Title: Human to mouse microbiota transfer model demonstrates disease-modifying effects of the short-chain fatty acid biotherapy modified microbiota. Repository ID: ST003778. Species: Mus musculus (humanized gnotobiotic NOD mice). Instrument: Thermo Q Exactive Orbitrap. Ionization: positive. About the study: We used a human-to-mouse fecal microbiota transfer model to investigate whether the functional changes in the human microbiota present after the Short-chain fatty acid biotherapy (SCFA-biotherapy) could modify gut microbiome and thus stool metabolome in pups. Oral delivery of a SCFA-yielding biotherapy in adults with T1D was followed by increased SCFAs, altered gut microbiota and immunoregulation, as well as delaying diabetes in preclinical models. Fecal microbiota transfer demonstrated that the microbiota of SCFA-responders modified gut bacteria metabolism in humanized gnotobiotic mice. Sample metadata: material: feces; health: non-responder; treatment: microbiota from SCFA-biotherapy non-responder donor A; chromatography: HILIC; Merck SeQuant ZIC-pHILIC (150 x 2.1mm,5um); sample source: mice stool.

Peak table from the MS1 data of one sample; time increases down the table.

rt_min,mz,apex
5.81,352.1753,1.9e6
5.81,250.1076,1.7e6
5.81,422.1825,1.3e6
5.81,451.1789,1.3e6
5.81,549.2932,1.2e6
5.81,422.1449,1.2e6
5.81,212.1498,1.1e6
5.81,301.1400,1.1e6
5.81,231.0867,1.1e6
5.81,348.1082,1.0e6
5.82,240.1235,4.1e6
5.82,256.1181,3.9e6
5.82,309.0860,3.3e6
5.82,320.1116,2.7e6
5.82,282.0967,2.3e6
5.82,266.1388,1.9e6
5.82,116.0708,1.7e6
5.82,398.1444,1.7e6
5.82,368.1706,1.6e6
5.82,302.1026,1.3e6
5.82,181.0499,1.2e6
5.82,293.1141,1.2e6
5.82,373.1750,1.1e6
5.82,366.1179,1.0e6
5.82,426.1754,1.0e6
5.82,360.1074,9.8e5
5.84,556.2986,4.3e6
5.84,334.1280,2.4e6
5.84,184.0973,2.1e6
5.84,245.1387,1.1e6
5.84,287.1608,1.0e6
5.84,302.2083,1.0e6
5.84,304.1879,9.8e5
5.85,265.1183,2.9e6
5.85,325.0918,2.8e6
5.85,321.1443,2.6e6
5.85,240.0693,2.3e6
5.85,278.1019,2.1e6
5.85,242.1140,1.9e6
5.85,265.0974,1.8e6
